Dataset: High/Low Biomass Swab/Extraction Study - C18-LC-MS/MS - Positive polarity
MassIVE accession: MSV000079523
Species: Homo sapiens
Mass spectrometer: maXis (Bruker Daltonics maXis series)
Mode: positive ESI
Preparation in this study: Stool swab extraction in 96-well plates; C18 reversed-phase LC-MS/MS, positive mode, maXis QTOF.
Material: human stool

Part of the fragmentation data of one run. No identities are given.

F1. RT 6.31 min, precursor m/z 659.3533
163.075 8
243.103 3
277.207 4
317.206 12
333.178 3
335.212 3
353.213 5
362.127 7
363.126 3
365.137 100
366.141 24
366.207 3
367.138 3
645.360 4

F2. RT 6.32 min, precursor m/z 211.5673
95.084 25
105.034 100
106.042 28
109.102 26
125.987 21
148.047 24
149.062 72
160.988 32
163.073 40
179.002 82
181.046 25
194.128 27
197.018 45
209.067 56

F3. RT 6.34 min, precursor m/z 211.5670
97.103 13
105.034 100
149.062 18
150.038 11
154.090 13
160.988 10
167.042 11
179.002 22
195.068 10
195.118 11
197.012 33
197.112 12
200.056 11
209.063 36

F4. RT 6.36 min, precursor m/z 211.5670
97.103 18
105.034 100
109.102 23
138.068 24
149.056 60
160.990 17
163.077 31
171.072 18
175.153 18
179.002 45
181.030 21
197.013 41
199.043 19
209.064 64

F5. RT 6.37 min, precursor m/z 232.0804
87.046 7
105.034 68
106.037 8
160.990 29
163.074 8
179.001 33
191.054 6
197.013 16
200.061 7
209.065 100
210.066 6
215.022 11
218.070 22
221.075 13

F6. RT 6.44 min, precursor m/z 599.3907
259.170 7
261.106 16
301.142 92
302.142 32
304.082 7
318.220 7
319.225 100
320.227 29
321.241 56
322.247 12
323.242 9
365.132 35
366.138 13
590.865 7

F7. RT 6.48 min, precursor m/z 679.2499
163.073 5
164.080 4
335.186 11
337.106 45
338.111 8
353.200 7
365.135 100
366.140 31
367.141 8
379.153 7
380.156 5
381.128 5
677.333 6
677.432 7

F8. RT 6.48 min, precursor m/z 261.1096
127.114 8
133.103 9
161.010 7
167.075 9
183.090 8
202.123 7
203.190 7
218.150 10
229.135 13
239.132 9
244.123 8
245.231 11
250.142 10
261.112 100

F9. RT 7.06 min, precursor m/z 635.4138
110.110 12
213.166 11
243.158 10
288.205 10
311.260 13
337.106 12
355.277 13
356.281 10
478.849 10
575.409 11
578.390 11
591.378 21
633.430 96
635.415 100

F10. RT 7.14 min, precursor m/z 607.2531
105.033 12
163.075 100
164.078 16
207.067 5
221.118 11
222.120 4
267.163 4
307.186 4
365.146 5
370.135 5
393.358 4
395.361 8
429.371 5
605.379 5

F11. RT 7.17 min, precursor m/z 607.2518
80.057 6
105.034 14
133.085 6
163.002 6
163.075 100
164.077 13
221.117 6
264.208 5
271.212 7
295.688 5
395.367 11
411.362 7
445.369 6
605.419 9

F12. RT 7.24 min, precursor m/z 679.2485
85.065 6
148.084 6
163.075 8
179.069 6
189.092 6
232.052 7
337.105 58
365.138 100
366.141 18
517.282 8
675.454 6
676.476 7
677.235 7
677.479 17
